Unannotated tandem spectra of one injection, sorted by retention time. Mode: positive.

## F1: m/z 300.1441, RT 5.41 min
Top, above 50% of base peak: 282.122 283.188
High, 15-50%: 271.791 240.034 254.302 257.833
Mid, 4-15%: 199.137 264.189 132.177 146.081 242.136 214.987 276.976 226.178 227.016 169.179 258.985 280.041 151.132 239.194 269.255 263.108 241.153
Low, below 4%: 70.952 124.160 223.284 117.934

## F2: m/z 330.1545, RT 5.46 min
Top, above 50% of base peak: 312.277
High, 15-50%: 186.014 313.196 272.036
Mid, 4-15%: 270.275 253.971 148.180 274.273 253.062 207.173 187.054 251.048 284.192 238.167 145.136
Low, below 4%: 211.019 188.102 229.156 302.095 255.311 288.247

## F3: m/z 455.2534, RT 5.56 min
Top, above 50% of base peak: 318.087
High, 15-50%: 437.339 186.057
Mid, 4-15%: 128.952 145.062 170.105 361.117 258.311 308.152

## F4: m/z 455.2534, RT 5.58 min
Top, above 50% of base peak: 437.249
High, 15-50%: 395.017 355.659 419.159
Mid, 4-15%: 318.101 396.886 436.302 438.355 411.318 414.082 409.323 299.758 391.214 423.219 297.230 395.978 427.677 413.304 273.006 381.161 373.162 245.136
Low, below 4%: 211.249 414.856 199.124 247.151 357.031 300.974

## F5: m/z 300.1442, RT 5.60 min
Top, above 50% of base peak: 282.248
High, 15-50%: 132.106 283.162 272.305 241.161 240.242
Mid, 4-15%: 214.965 266.136 207.234 239.111 226.265 264.242 152.002 216.190 267.289 212.031 258.941
Low, below 4%: 169.924 186.067 209.099

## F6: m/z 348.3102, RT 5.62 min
Top, above 50% of base peak: 256.206 300.317
High, 15-50%: 166.127 122.009
Mid, 4-15%: 268.279 86.033 86.977 311.889 304.258 331.321
Low, below 4%: 88.099 226.220 286.260

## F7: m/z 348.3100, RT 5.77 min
Top, above 50% of base peak: 330.231 256.315 331.117
High, 15-50%: 122.133 300.337 313.300
Mid, 4-15%: 166.200 288.997 304.238 291.174 264.221 237.153 287.729 292.019 306.907 290.074 312.261 304.980 306.158 249.238 118.054 222.220 311.109 252.112 321.023 243.008 233.099 266.973

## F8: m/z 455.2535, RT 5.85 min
Top, above 50% of base peak: 437.203 395.177
High, 15-50%: 438.287 419.295 397.078 446.998
Mid, 4-15%: 367.338 414.222 325.207 371.187 410.657 373.149 321.174 425.153 318.063 313.292 381.266 389.382 327.096
Low, below 4%: 355.121 357.247 368.810 199.124 408.154 133.088

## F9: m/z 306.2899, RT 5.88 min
Top, above 50% of base peak: 257.297
High, 15-50%: 287.280 122.086
Mid, 4-15%: 123.047 258.271 74.090
Low, below 4%: 261.279

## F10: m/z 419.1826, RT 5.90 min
Top, above 50% of base peak: 401.301
High, 15-50%: 383.250 400.415
Mid, 4-15%: 359.275 275.247 373.325 382.339 159.026 127.167 358.414 293.218 287.242 148.969 303.300 402.344 361.260 365.337
Low, below 4%: 249.202 207.250 279.194 305.367 327.214

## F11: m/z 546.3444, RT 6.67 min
Top, above 50% of base peak: 184.073
High, 15-50%: 104.107 185.077 527.332
Mid, 4-15%: 105.110 186.078
Low, below 4%: 546.345 528.334

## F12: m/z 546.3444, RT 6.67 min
Top, above 50% of base peak: 527.343
High, 15-50%: 184.063 529.361 528.333
Mid, 4-15%: 185.074

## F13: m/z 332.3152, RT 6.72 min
Top, above 50% of base peak: 270.293
High, 15-50%: 314.335
Mid, 4-15%: 122.054 315.234
Low, below 4%: 284.261

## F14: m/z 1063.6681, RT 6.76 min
Top, above 50% of base peak: 184.073 104.107
High, 15-50%: 544.339 520.339 484.251 483.247
Mid, 4-15%: 485.254 502.329 526.330 543.325
Low, below 4%: 542.322 125.000

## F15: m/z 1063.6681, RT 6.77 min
Top, above 50% of base peak: 544.291 520.286
High, 15-50%: 543.306 542.311 647.421 623.401
Mid, 4-15%: 526.291 502.298 484.218 483.243 485.319 534.338 558.357

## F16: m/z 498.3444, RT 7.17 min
Top, above 50% of base peak: 479.346 184.066 480.330
High, 15-50%: 185.067
Mid, 4-15%: 186.068
Low, below 4%: 478.424

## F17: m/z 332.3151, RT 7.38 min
Top, above 50% of base peak: 284.290 332.317 314.297
High, 15-50%: 122.056 270.306
Mid, 4-15%: 296.338 295.300 315.140
Low, below 4%: 118.151

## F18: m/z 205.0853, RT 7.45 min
Top, above 50% of base peak: 205.100
High, 15-50%: 205.158
Mid, 4-15%: 205.122 204.081 205.194 205.051

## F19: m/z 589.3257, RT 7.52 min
Top, above 50% of base peak: 531.198
High, 15-50%: 571.493
Mid, 4-15%: 553.330 570.602 397.138 518.323 572.541 411.139 337.271 580.248
Low, below 4%: 529.561 235.132 263.096

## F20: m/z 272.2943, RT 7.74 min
Top, above 50% of base peak: 272.298 254.303
High, 15-50%: 244.281

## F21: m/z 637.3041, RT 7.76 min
Top, above 50% of base peak: 581.243
High, 15-50%: 525.181 393.087
Mid, 4-15%: 637.306 337.024 582.247 469.118

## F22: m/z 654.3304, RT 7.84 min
Top, above 50% of base peak: 184.074
High, 15-50%: 463.216 581.241
Mid, 4-15%: 524.265 373.169 521.732 395.940 462.359 345.387 342.992 575.015 227.743 528.711 356.674 221.929

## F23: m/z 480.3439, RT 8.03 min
Top, above 50% of base peak: 480.338 104.084 240.073 462.220
High, 15-50%: 181.007 184.036 339.309
Mid, 4-15%: 124.975 421.340
Low, below 4%: 419.364 437.355 326.218 463.245

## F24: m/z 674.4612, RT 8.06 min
Top, above 50% of base peak: 601.267 545.245 657.301
High, 15-50%: 639.562 583.364
Mid, 4-15%: 527.288 671.418 489.197
Low, below 4%: 602.259

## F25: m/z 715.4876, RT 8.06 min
Top, above 50% of base peak: 658.282
High, 15-50%: 655.421 184.073 104.106 657.438 284.266
Mid, 4-15%: 181.213 469.239 466.664 336.107 252.959 437.535 155.976 231.127 120.158 304.973 328.680

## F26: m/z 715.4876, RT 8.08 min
Top, above 50% of base peak: 658.301 657.413 655.389
High, 15-50%: 617.484 697.384 698.372 679.273 659.354 656.395 633.353
Mid, 4-15%: 639.222 671.269 595.420 283.350 677.483 533.440 630.479 398.119 455.381 574.544 695.198 651.514 532.472 545.327 652.399 700.766 615.355 685.669

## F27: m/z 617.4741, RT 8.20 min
Top, above 50% of base peak: 337.228 339.248
High, 15-50%: 532.293
Mid, 4-15%: 599.459 337.978

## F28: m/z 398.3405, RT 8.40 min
Top, above 50% of base peak: 338.386 380.229
High, 15-50%: 381.329 244.284 255.224 379.361 282.330 389.726 254.264 342.112 119.105
Mid, 4-15%: 341.376 313.255 356.380 337.693 362.236 264.285 309.312 368.266 340.370 336.013 343.023 290.751 272.303 243.190 226.276 241.103 350.331

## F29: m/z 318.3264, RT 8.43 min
Top, above 50% of base peak: 316.662

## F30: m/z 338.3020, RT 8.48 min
Top, above 50% of base peak: 263.181 245.272
High, 15-50%: 264.277 321.241 320.226 319.310 246.260 109.108 95.119
Mid, 4-15%: 303.288 175.169 121.055 135.138 282.205 149.073 125.141 177.142 97.106 189.109 133.148 279.119 247.232 302.025 261.234 169.055 107.113 291.303 301.248

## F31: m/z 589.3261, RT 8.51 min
Top, above 50% of base peak: 571.482
High, 15-50%: 531.370 553.457 530.477 570.566 529.261 309.292 572.419
Mid, 4-15%: 291.245 528.386 552.515 489.365 431.431 270.311 544.476 491.404 503.555 459.373 501.412 417.477 456.287 504.383 415.490 580.211 551.166 413.052 517.254 423.153

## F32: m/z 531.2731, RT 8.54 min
Top, above 50% of base peak: 411.177 235.123 307.093
High, 15-50%: 397.176 119.057 133.045 243.057 471.350 513.464 279.145
Mid, 4-15%: 237.142 261.179 495.433 472.255 217.098 512.548 199.153 247.222 277.149 151.190
Low, below 4%: 157.071 295.098 245.256 229.135

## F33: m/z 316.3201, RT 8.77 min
Top, above 50% of base peak: 316.317 106.099
Mid, 4-15%: 88.099 134.071 298.339 273.342
Low, below 4%: 71.022 256.246 85.100 297.244 70.088

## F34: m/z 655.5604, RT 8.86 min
Top, above 50% of base peak: 375.183 301.211
High, 15-50%: 373.165
Mid, 4-15%: 377.199 374.191 104.992 573.417 637.414
Low, below 4%: 301.142 357.173 393.193 172.991 543.192

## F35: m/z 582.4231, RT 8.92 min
Top, above 50% of base peak: 322.209 321.205
High, 15-50%: 283.263 104.107 526.260
Mid, 4-15%: 323.212 265.143 298.013 523.216 283.994 184.073 266.148 284.015
Low, below 4%: 304.285 533.441 258.021 256.951 382.104 525.269

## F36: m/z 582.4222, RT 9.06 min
Top, above 50% of base peak: 283.263
High, 15-50%: 322.208 321.205
Mid, 4-15%: 104.107 265.143 526.258 266.147 133.086 184.074
Low, below 4%: 298.015

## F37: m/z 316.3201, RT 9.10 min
Top, above 50% of base peak: 106.096 134.034 256.268
High, 15-50%: 298.272 88.113
Mid, 4-15%: 74.104 70.045
Low, below 4%: 116.068

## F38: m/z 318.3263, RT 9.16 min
Top, above 50% of base peak: 106.085
High, 15-50%: 299.333 107.083 88.107
Mid, 4-15%: 134.071 89.103 70.094

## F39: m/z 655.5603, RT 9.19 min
Top, above 50% of base peak: 375.183
High, 15-50%: 230.068 232.084 372.240 216.053 373.243 373.163
Mid, 4-15%: 218.069 231.073 233.087 393.193 374.193 217.056 228.051 245.093 599.254 214.037 370.222 637.418 466.239 521.367
Low, below 4%: 246.100 162.005 371.224 377.197 373.204 119.084

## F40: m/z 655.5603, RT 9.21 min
Top, above 50% of base peak: 375.130
High, 15-50%: 373.177 372.226 637.376
Mid, 4-15%: 599.335 231.973 597.315 216.056 619.174 377.128 232.992 638.429 218.047 595.277 594.125 371.400 483.477 245.069
Low, below 4%: 573.380 543.252 217.107 520.642 521.417 570.478 230.049

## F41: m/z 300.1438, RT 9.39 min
Top, above 50% of base peak: 282.274
Mid, 4-15%: 281.329 240.093 187.098 221.157 165.189 242.131 102.093 243.228 259.076 243.978 198.246
Low, below 4%: 197.164 255.162 271.180 93.042 258.270 199.157

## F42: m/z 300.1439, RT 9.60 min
Top, above 50% of base peak: 282.244 272.308
Mid, 4-15%: 283.310 264.326 281.256 240.089 259.135 272.918 184.166
Low, below 4%: 229.249

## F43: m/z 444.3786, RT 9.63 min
Top, above 50% of base peak: 185.153
High, 15-50%: 300.144 325.328 145.104 324.326
Mid, 4-15%: 270.279 128.953 119.085 275.034 226.183 394.039 405.494 98.074 98.079 147.895

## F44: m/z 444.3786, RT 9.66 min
Top, above 50% of base peak: 426.323 185.154 324.362
High, 15-50%: 427.266 325.311 416.277 342.278 408.148 359.198 327.258 270.282 119.038 257.281 345.276 388.309 434.795 399.864
Mid, 4-15%: 383.998 386.204 385.083 409.290 402.264 245.154 428.080 401.044 311.316 412.426 398.360

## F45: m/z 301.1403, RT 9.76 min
Top, above 50% of base peak: 301.142
Low, below 4%: 245.078

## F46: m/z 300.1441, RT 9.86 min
Top, above 50% of base peak: 282.288
High, 15-50%: 272.317
Mid, 4-15%: 283.309
Low, below 4%: 253.260 245.200 269.991

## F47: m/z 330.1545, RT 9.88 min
Top, above 50% of base peak: 270.255 148.066
High, 15-50%: 88.008 311.357 312.297 298.357
Mid, 4-15%: 186.017 272.203 288.162 187.155 207.156 273.194 301.374 149.043 213.182 288.845
Low, below 4%: 130.067 211.047 145.078

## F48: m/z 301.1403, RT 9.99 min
Top, above 50% of base peak: 245.213 283.283 282.339 272.312
High, 15-50%: 241.085 240.281 255.252 91.060 192.027 215.165 268.251
Mid, 4-15%: 168.999 219.173 259.267 242.205 273.146 284.234 227.185 229.206 155.085 269.235 198.044 135.016 139.090 225.960 278.117 181.023 84.111

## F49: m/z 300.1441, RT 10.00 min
Top, above 50% of base peak: 282.315
High, 15-50%: 283.272 243.187 240.187 241.119
Mid, 4-15%: 271.340 258.123 139.099 264.194 245.054 268.334 212.256 115.107 193.170 242.132 198.129 176.083 217.237 107.943 238.009
Low, below 4%: 267.011 244.244

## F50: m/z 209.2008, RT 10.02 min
Top, above 50% of base peak: 148.946 191.036 167.066
Mid, 4-15%: 139.103 182.101 190.233

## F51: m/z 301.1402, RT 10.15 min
Top, above 50% of base peak: 283.179 282.233
High, 15-50%: 245.139 240.284 257.817 241.153 255.303
Mid, 4-15%: 247.263 157.983 129.064 259.122 271.295 135.160 284.277 265.093 116.043 173.225 224.816 139.177 90.071 215.991 226.994 171.195 264.307 160.998 267.003
Low, below 4%: 202.083

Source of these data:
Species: Homo sapiens
Material: plasma
Extract: modified Folch chloroform/methanol
Method: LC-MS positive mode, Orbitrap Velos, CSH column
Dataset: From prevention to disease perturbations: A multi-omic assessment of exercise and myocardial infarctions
